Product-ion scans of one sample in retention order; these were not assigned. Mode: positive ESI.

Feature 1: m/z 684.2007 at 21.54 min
**ABUNDANT** 221.0842, 341.0174, 355.0698, 359.0282
**LESS ABUNDANT** 147.0654, 149.0447, 207.0322, 223.0634, 225.0428, 239.0947, 266.2842, 266.9988, 281.0509, 285.0093, 299.0616, 400.9843, 429.0880, 475.0025
**LOW ABUNDANCE** 295.1031, 324.9857, 415.0356, 418.9947

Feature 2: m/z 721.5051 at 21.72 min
**ABUNDANT** 184.0732
**LESS ABUNDANT** 185.0761, 598.5530
**LOW ABUNDANCE** 105.1262, 185.1097, 228.9326, 238.8903, 282.7184, 344.6749, 482.2606, 547.2895, 641.6895, 670.6100

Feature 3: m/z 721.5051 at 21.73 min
**ABUNDANT** 184.0293, 580.5422, 703.5639
**LESS ABUNDANT** 251.1458, 264.2131, 478.3591, 594.4310, 595.3561, 597.5929, 601.9078, 603.5293, 623.5066, 643.8726, 646.4731, 661.4269, 663.5913, 678.5259, 685.7606, 689.6071, 702.7397, 704.4902
**LOW ABUNDANCE** 581.4293

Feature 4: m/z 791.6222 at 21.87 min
**ABUNDANT** 184.0732, 185.0767
**LESS ABUNDANT** 186.0774
**LOW ABUNDANCE** 124.9996, 187.0809

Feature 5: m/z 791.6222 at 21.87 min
**ABUNDANT** 184.0402, 185.0373
**LESS ABUNDANT** 186.0691, 762.1791
**LOW ABUNDANCE** 187.0496, 506.4615, 526.3434, 732.6535

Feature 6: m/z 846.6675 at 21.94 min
**ABUNDANT** 787.4926, 788.5731
**LESS ABUNDANT** 184.0262, 705.6439
**LOW ABUNDANCE** 506.4295, 547.3858, 550.3607, 613.4575, 641.5056, 661.6401, 663.5406, 684.5036, 685.5325, 689.8012, 803.3221, 807.8497, 816.4670, 828.5692, 829.6815

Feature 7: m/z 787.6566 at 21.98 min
**ABUNDANT** 184.0435
**LESS ABUNDANT** 185.0405, 186.0396, 769.6274

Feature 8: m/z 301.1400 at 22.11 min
**ABUNDANT** 177.0590, 240.0482, 241.1122, 245.1572, 255.2380, 266.2502, 282.1750, 283.2868
**LESS ABUNDANT** 93.1112, 112.0845, 156.1309, 170.9914, 188.9906, 200.2266, 223.2475, 231.1392, 244.1984, 252.1895, 256.1027, 257.1073, 259.1913, 284.3321

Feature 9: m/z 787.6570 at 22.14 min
**ABUNDANT** 184.0125
**LESS ABUNDANT** 185.0132, 186.0151, 769.5799
**LOW ABUNDANCE** 663.5930

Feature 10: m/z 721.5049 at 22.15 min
**ABUNDANT** 184.0732, 425.3106
**LESS ABUNDANT** 185.0773, 416.3041, 425.8129, 580.5410, 598.5507
**LOW ABUNDANCE** 108.9056, 121.1053, 315.2859, 347.2201, 347.2429, 416.8057

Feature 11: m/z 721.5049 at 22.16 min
**ABUNDANT** 184.0847, 425.3321, 580.5863, 703.6035
**LESS ABUNDANT** 313.2831, 412.2575, 425.9707, 566.7236, 575.5274, 578.7792, 579.6202, 595.5273, 596.4942, 597.5651, 623.3315, 628.7481, 661.5308, 662.5084, 663.5159, 692.3056, 702.5410, 704.6155

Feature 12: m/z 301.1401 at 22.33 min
**ABUNDANT** 170.9516, 175.1811, 245.1323, 255.0620, 283.3067
**LESS ABUNDANT** 68.9590, 102.1335, 129.0523, 131.0970, 140.1579, 163.1397, 191.1924, 198.2199, 210.9990, 212.9902, 240.2964, 241.0592, 254.2744, 259.2502, 260.0750, 281.2324, 284.0583

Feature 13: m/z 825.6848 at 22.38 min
**ABUNDANT** 183.9952
**LESS ABUNDANT** 184.9650, 765.5261, 766.4736, 807.5974
**LOW ABUNDANCE** 198.0491, 641.5699, 642.5184, 764.7139, 795.3726, 796.2614

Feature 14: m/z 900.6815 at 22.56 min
**ABUNDANT** 184.0438
**LESS ABUNDANT** 590.4319, 840.5840, 841.5795
**LOW ABUNDANCE** 550.3483, 716.7010, 717.6260, 839.5286, 842.6855, 864.5812, 881.7823, 882.6695

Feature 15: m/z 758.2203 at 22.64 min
**ABUNDANT** 149.0448, 184.0733, 221.0843, 281.0510, 299.0617, 341.0175, 355.0699, 359.0283, 415.0366
**LESS ABUNDANT** 147.0656, 207.0324, 225.0429, 239.0947, 266.9990, 285.0095, 326.9658, 344.9766, 429.0886, 475.0033
**LOW ABUNDANCE** 167.0554, 223.0635, 400.9846

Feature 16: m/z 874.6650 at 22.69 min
**ABUNDANT** 184.0377, 814.7005, 815.6140
**LESS ABUNDANT** 526.3741, 813.9045, 874.6646
**LOW ABUNDANCE** 542.3959, 588.5507, 690.6472, 691.6241, 793.6588

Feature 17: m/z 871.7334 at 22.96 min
**ABUNDANT** 184.0727, 688.5336
**LESS ABUNDANT** 104.1065, 240.7579, 275.2483, 435.7144, 463.7371, 633.3685, 639.0129, 648.5146, 728.1324, 771.2211, 791.2296, 860.4601
**LOW ABUNDANCE** 132.9265, 134.9086, 358.9973

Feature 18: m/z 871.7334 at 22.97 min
**ABUNDANT** 688.4933, 812.5129
**LESS ABUNDANT** 633.4648, 687.5507, 811.6470, 813.4767, 835.6872, 853.8053
**LOW ABUNDANCE** 538.4683, 556.3187, 597.3740, 632.5329, 686.5369, 689.5941, 730.7942, 779.6411, 786.6408, 793.8165, 825.7019, 836.7478, 852.7510, 854.5648

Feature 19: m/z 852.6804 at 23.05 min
**ABUNDANT** 184.0373
**LESS ABUNDANT** 792.6161, 793.6217
**LOW ABUNDANCE** 590.5650, 668.5521, 669.6898

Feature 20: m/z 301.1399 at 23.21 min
**ABUNDANT** 203.1920, 245.1421, 283.1467
**LESS ABUNDANT** 177.0230, 179.2046, 187.1723, 189.1751, 198.2346, 206.0393, 240.0745, 241.1052, 255.2928, 265.1973, 272.2502, 284.1184
**LOW ABUNDANCE** 100.9899, 105.9509, 212.2672

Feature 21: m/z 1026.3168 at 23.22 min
**ABUNDANT** 977.4241, 978.2350
**LESS ABUNDANT** 237.0215, 755.1709, 756.1772, 976.6797
**LOW ABUNDANCE** 238.0407, 311.0224, 312.0675, 371.0853, 533.0399, 534.1394, 607.1589, 608.1436, 681.1401, 682.1945, 967.2167

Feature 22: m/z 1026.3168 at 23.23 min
**ABUNDANT** 977.2948
**LESS ABUNDANT** 237.0565, 755.2239, 976.5165
**LOW ABUNDANCE** 311.1003, 355.1416, 385.0605, 533.1052, 607.2382, 681.2120

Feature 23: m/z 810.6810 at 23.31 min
**ABUNDANT** 184.0730, 627.5867, 751.5792
**LESS ABUNDANT** 146.9815, 626.5818, 810.6694
**LOW ABUNDANCE** 125.0000, 125.0540, 174.9695, 185.0766, 217.8700, 262.2527, 263.2580, 278.2817, 282.0938, 291.8553, 587.5971, 605.6059, 628.7621, 750.5773, 783.8509

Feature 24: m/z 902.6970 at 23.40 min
**ABUNDANT** 184.0198, 842.6166
**LESS ABUNDANT** 592.4335, 843.6180
**LOW ABUNDANCE** 550.3446, 554.3193, 574.5162, 603.5346, 718.6800, 719.6516, 841.6644, 844.6900, 866.6086, 883.8245, 884.7594, 885.6848

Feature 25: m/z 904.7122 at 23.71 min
**ABUNDANT** 184.0110, 844.5871
**LESS ABUNDANT** 592.4433, 843.6174, 845.5825, 886.6183
**LOW ABUNDANCE** 552.3582, 605.5500, 719.7494, 720.5916, 721.6404, 781.6407, 819.5543, 823.6942, 842.8950, 846.6381, 868.6732, 869.7253, 885.7050, 887.6301

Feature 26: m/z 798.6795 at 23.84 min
**ABUNDANT** 184.0731
**LESS ABUNDANT** 185.0768
**LOW ABUNDANCE** 104.1062, 124.9995, 223.1223, 264.2666, 326.1126, 337.3688, 615.6266, 747.5118, 771.3939

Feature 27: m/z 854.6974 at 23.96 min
**ABUNDANT** 184.0514, 794.6895, 795.6428
**LESS ABUNDANT** 633.4341, 670.6497, 671.6310, 837.7437
**LOW ABUNDANCE** 538.7812, 592.5850, 634.4851, 778.6660, 838.7191, 845.6792

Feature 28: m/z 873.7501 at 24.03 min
**ABUNDANT** 184.0730, 633.3871, 635.3876, 654.6191
**LESS ABUNDANT** 104.1066, 176.1578, 185.0764, 201.9878, 309.2789, 566.9569, 599.4370, 634.3882, 655.6179, 656.6290, 657.6263, 663.7473, 690.5491, 778.6080, 779.6125, 814.5613, 848.6877, 855.6243

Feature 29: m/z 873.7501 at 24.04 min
**ABUNDANT** 635.3757, 690.4625, 837.7432, 838.6461, 854.9139, 855.6935
**LESS ABUNDANT** 488.4078, 599.4639, 633.2500, 634.2957, 688.5555, 704.7018, 705.5491, 778.5577, 781.7929, 814.6142, 815.5656, 839.7303, 843.7404, 856.5881
**LOW ABUNDANCE** 574.3192, 813.6267

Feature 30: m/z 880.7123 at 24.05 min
**ABUNDANT** 184.0190
**LESS ABUNDANT** 696.5550, 697.6245, 820.6359, 821.5710
**LOW ABUNDANCE** 185.0947, 592.4597, 597.6449, 822.7018, 849.8127, 861.5406, 862.7168

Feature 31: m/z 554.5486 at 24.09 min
**ABUNDANT** 270.2920, 311.3082, 554.5544
**LESS ABUNDANT** 283.2734, 298.3287
**LOW ABUNDANCE** 270.9461, 288.3599, 311.9585, 372.3772

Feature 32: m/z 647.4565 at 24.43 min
**ABUNDANT** 647.4587
**LESS ABUNDANT** 347.1775, 441.2923
**LOW ABUNDANCE** 147.1170, 189.1640, 291.1145, 348.1806, 385.2297, 403.2403, 442.2952, 479.2710, 591.3966, 592.3999

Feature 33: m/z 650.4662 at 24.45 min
**ABUNDANT** 441.9591, 443.3732, 593.5766
**LESS ABUNDANT** 348.3817, 388.0724, 444.3029, 592.8804, 594.4504
**LOW ABUNDANCE** 404.6985, 441.2603, 480.4845, 481.4610, 536.7311, 537.5605, 591.9672

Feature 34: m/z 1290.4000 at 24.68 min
**ABUNDANT** 965.6530, 1063.8083, 1124.9662, 1206.6797, 1215.6412, 1230.7217, 1231.8007, 1237.0065, 1238.8562, 1253.0098, 1273.0748, 1273.9636
**LESS ABUNDANT** 607.6046, 685.6378, 907.6974, 951.7809, 1023.5579, 1061.6453, 1122.8022, 1237.9692, 1245.0105, 1247.8091

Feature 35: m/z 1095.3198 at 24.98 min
**ABUNDANT** 1075.0172, 1076.9397, 1077.9053, 1078.9313
**LESS ABUNDANT** 645.6984, 675.3707, 745.4379, 801.6243, 814.5580, 852.6304, 857.7263, 963.7615, 964.9241, 978.6700, 980.8727, 1007.9177, 1036.4082, 1037.0505, 1038.9635, 1052.1749, 1075.9788, 1081.0409

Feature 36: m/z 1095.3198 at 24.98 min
**ABUNDANT** 233.2043, 234.1525, 252.1658, 328.3471, 341.7746, 369.4471, 666.3032, 707.2377, 811.7736, 1030.7352

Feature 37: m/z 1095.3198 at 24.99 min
**ABUNDANT** 785.4813, 813.6677, 1035.6733, 1075.9061, 1077.1180, 1077.7742
**LESS ABUNDANT** 402.1807, 641.3582, 703.4280, 729.4512, 787.5399, 911.8989, 963.7274, 971.7165, 1019.0378, 1026.7958, 1033.4191, 1037.1416, 1048.7842, 1058.7825, 1060.7327, 1075.2506

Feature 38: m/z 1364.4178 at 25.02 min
**ABUNDANT** 594.3447, 752.5868, 1201.8770, 1280.1425, 1291.9827, 1306.0270, 1347.9929
**LESS ABUNDANT** 655.7552, 660.4882, 743.4344, 922.4498, 1178.0446, 1241.9115, 1247.9086, 1266.8807, 1283.3927, 1307.6593, 1317.9092, 1321.0583, 1325.4229, 1330.2462, 1346.9503

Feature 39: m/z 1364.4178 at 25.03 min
**ABUNDANT** 737.9109, 752.4834, 989.6958, 990.3856, 1019.6973, 1136.9448, 1221.7100, 1302.0984, 1306.8911, 1345.1482, 1346.1344, 1347.0409
**LESS ABUNDANT** 655.5217, 827.3981, 936.8060, 951.4668, 1084.6703, 1205.1909, 1248.7407, 1279.7694, 1305.9459, 1321.0342

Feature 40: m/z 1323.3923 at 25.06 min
**ABUNDANT** 1274.6537, 1275.2965
**LESS ABUNDANT** 673.6839, 1053.2335, 1273.4384
**LOW ABUNDANCE** 311.0887, 672.6241, 674.7297, 757.1911, 830.2022, 831.1802, 978.2823, 979.2622, 1051.2495, 1052.3444, 1305.7172, 1306.8357

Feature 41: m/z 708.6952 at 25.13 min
**ABUNDANT** 632.6216, 650.6865
**LESS ABUNDANT** 411.3693, 663.3961, 690.5420, 691.5509
**LOW ABUNDANCE** 413.3969, 437.5287, 554.4628, 580.6992, 581.4219, 603.6568, 624.5173, 631.9955, 652.2156, 654.6840, 671.2545, 672.6813, 673.6479, 689.4181, 699.3882, 700.1285

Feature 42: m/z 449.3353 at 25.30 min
**ABUNDANT** 141.0930, 142.1676, 290.1179, 291.1175, 407.3659
**LESS ABUNDANT** 85.0515, 86.1157, 99.1190, 100.1126, 150.0366, 289.0363, 307.1328, 308.2354, 309.2398, 391.2932, 392.3312, 393.0997, 431.2891
**LOW ABUNDANCE** 149.0793, 364.0886, 372.6955, 389.2263

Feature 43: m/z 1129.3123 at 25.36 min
**ABUNDANT** 354.9916, 429.0486, 727.4652
**LESS ABUNDANT** 281.0239, 325.0453, 340.9951, 342.0255, 343.0203, 356.0061, 357.1044, 430.0017, 431.0637, 502.9812, 1111.8801, 1113.0565
**LOW ABUNDANCE** 266.9708, 282.0499, 284.9302, 325.9264, 401.2688, 505.0667, 1097.2352

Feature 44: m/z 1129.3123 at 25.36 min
**ABUNDANT** 281.0424, 340.9473, 355.0230, 356.0157, 428.9919, 430.0151, 1111.9658
**LESS ABUNDANT** 250.9913, 266.8713, 282.0244, 285.0798, 299.0331, 325.0125, 326.9742, 341.9604, 369.1287, 414.9991, 503.0190, 504.0822, 727.5178, 1096.1224, 1110.8364

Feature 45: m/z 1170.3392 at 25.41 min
**ABUNDANT** 1152.8167, 1153.8610
**LESS ABUNDANT** 606.5028, 621.4169, 667.2234, 726.7237, 780.6346, 882.9668, 888.7755, 889.9050, 919.5833, 936.2898, 989.9752, 1080.9069, 1110.8085, 1112.1907, 1121.8210, 1123.2699, 1132.7181, 1134.6287, 1136.8828, 1137.7526

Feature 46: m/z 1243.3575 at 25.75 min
**ABUNDANT** 1225.9188, 1226.9794
**LESS ABUNDANT** 988.1221, 1183.9126
**LOW ABUNDANCE** 357.2538, 797.6932, 889.6449, 893.9330, 962.5427, 990.0687, 1004.8541, 1026.2659, 1061.9088, 1073.2916, 1112.1594, 1112.9539, 1125.9380, 1185.5433, 1208.9073, 1211.7694, 1224.0305, 1227.9053

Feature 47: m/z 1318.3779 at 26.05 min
**ABUNDANT** 1261.5554, 1283.7032, 1299.9829, 1300.9520, 1301.8221, 1302.6902
**LESS ABUNDANT** 520.5894, 677.2413, 921.8875, 925.7086, 1156.5488, 1185.6748, 1209.1676, 1215.8328, 1240.5223, 1243.1222, 1246.7697, 1268.3994, 1274.7002, 1281.7723, 1285.9095, 1303.8248

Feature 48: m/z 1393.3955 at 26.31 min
**ABUNDANT** 926.9373, 1298.2958, 1307.9028, 1340.9663, 1345.8428, 1374.0732, 1375.0565, 1376.1095
**LESS ABUNDANT** 675.6089, 1033.3154, 1209.3573, 1262.0258, 1325.3756, 1326.0828, 1328.2886, 1333.2800, 1341.5973

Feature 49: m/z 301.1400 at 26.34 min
**ABUNDANT** 217.1543, 245.3047, 282.1272, 283.2224
**LESS ABUNDANT** 97.1308, 133.0697, 149.1796, 168.0939, 175.0981, 179.0323, 189.0548, 209.2403, 212.2316, 215.1200, 222.0852, 238.2723, 241.1144, 243.0570, 255.2033, 260.9439, 273.1678, 284.3385

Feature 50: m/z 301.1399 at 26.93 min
**ABUNDANT** 245.1276, 283.2163
**LESS ABUNDANT** 138.1120, 139.1218, 145.0828, 151.1103, 160.1567, 171.0375, 203.1976, 215.2084, 217.2736, 231.2280, 235.0561, 239.1550, 240.2490, 241.0587, 254.9948, 257.9999, 282.2610
**LOW ABUNDANCE** 187.1932, 197.0387, 236.2724

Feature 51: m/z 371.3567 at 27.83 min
**ABUNDANT** 135.0897, 147.1331, 161.1326, 162.1409, 190.1672, 203.1606, 204.1623, 215.1487, 216.1615, 230.1844, 234.2131, 243.2019, 244.1835, 258.2141, 259.2578, 260.2108, 274.2316, 288.2543
**LESS ABUNDANT** 176.1362, 189.1657, 257.2290, 314.2679

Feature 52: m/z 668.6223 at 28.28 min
**ABUNDANT** 369.3422, 370.3385, 371.3607
**LESS ABUNDANT** 651.6367
**LOW ABUNDANCE** 261.2553, 283.2154, 290.1017, 299.1620, 387.4409, 632.7682, 650.4218, 660.1072

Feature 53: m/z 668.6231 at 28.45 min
**ABUNDANT** 370.3310, 371.3480
**LESS ABUNDANT** 283.2518, 311.3740, 369.3840, 650.6083, 651.6755
**LOW ABUNDANCE** 161.1888, 204.2459, 243.2010, 244.2288, 249.2708, 287.1862, 488.4799, 524.5320, 555.3289, 566.9791, 611.6901, 633.3931, 646.3536, 659.3406

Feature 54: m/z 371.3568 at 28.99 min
**ABUNDANT** 135.1629, 147.1684, 161.1764, 162.1912, 175.2044, 190.2025, 203.2400, 204.2096, 216.2022, 230.2029, 234.2700, 243.2104, 244.2107, 258.2173, 259.2328, 260.2335, 274.2379, 288.2610
**LESS ABUNDANT** 176.2072, 189.1976, 215.1879, 257.2512

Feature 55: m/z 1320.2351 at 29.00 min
**ABUNDANT** 1047.8151, 1267.9211, 1283.9226, 1302.1307, 1303.0110
**LESS ABUNDANT** 443.2648, 493.3713, 987.6468, 1007.6263, 1008.7742, 1019.4177, 1109.2158, 1158.1079, 1180.1708, 1218.5236, 1260.7759, 1266.8535, 1276.1151, 1279.2651, 1280.2676, 1303.9042, 1311.4420

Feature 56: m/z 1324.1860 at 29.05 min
**ABUNDANT** 673.5320, 1069.7528, 1070.9821, 1280.8342, 1294.1123
**LESS ABUNDANT** 507.7552, 590.5569, 674.1970, 1025.5118, 1062.4243, 1071.9050, 1128.6008, 1150.7689, 1194.1918, 1210.8014, 1263.9768, 1267.9402, 1268.7191, 1270.7710, 1305.8878, 1308.9554, 1312.2280

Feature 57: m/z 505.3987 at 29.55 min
**ABUNDANT** 252.8481, 445.0753, 447.0695, 487.3638, 496.8037
**LESS ABUNDANT** 269.0860, 323.1295, 329.2959, 355.1168, 379.1236, 386.4424, 387.2307, 388.0496, 411.2793, 431.1037, 445.9842, 447.8669, 463.0408, 469.3572, 486.1178, 488.2936, 497.4347

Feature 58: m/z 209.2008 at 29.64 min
**ABUNDANT** 149.0139, 167.0131, 191.0145
**LESS ABUNDANT** 139.1279, 182.2249
**LOW ABUNDANCE** 59.0758, 69.1015, 153.1956

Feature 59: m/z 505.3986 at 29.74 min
**ABUNDANT** 447.1017, 487.3660, 488.3955, 497.0755
**LESS ABUNDANT** 252.9501, 268.9080, 293.0621, 331.2060, 335.1609, 349.1227, 361.3690, 386.6933, 387.3963, 389.0131, 399.9417, 411.4213, 420.9586, 429.2968, 444.9260, 446.0539, 460.7232, 486.4234

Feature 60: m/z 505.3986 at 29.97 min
**ABUNDANT** 445.2253, 446.7092, 487.4139, 488.2291, 496.9603
**LESS ABUNDANT** 135.0258, 253.0116, 269.0446, 281.1640, 307.1016, 379.3100, 386.7330, 401.3127, 411.1483, 419.7800, 420.7531, 447.4134, 463.2568, 469.2744, 473.2745, 478.2975, 486.5372

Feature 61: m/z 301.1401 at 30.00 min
**ABUNDANT** 189.2031, 245.0862
**LESS ABUNDANT** 123.0863, 129.8951, 168.1269, 171.0237, 173.1825, 203.1705, 211.1964, 215.0371, 223.2633, 228.1195, 240.1803, 242.7635, 266.2024, 273.7844, 281.9637, 283.1914

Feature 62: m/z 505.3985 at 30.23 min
**ABUNDANT** 447.3215, 487.3306, 497.0248
**LESS ABUNDANT** 174.1199, 253.0352, 269.0277, 349.1354, 367.1561, 384.3521, 385.1557, 387.0956, 429.3477, 444.0036, 445.1567, 446.2316, 451.3920, 467.6612, 469.1824, 486.5518
**LOW ABUNDANCE** 277.1765, 361.1635, 421.0314

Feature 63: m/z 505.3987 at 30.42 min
**ABUNDANT** 447.1826, 487.3987, 496.8366, 497.5388
**LESS ABUNDANT** 193.1279, 252.9608, 267.0618, 284.9254, 362.2963, 371.4434, 385.2532, 386.8023, 388.2762, 389.1466, 393.1070, 428.9457, 445.2043, 461.2828, 469.1987, 476.3462, 486.5560, 488.2880

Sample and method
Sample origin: Homo sapiens
Sample: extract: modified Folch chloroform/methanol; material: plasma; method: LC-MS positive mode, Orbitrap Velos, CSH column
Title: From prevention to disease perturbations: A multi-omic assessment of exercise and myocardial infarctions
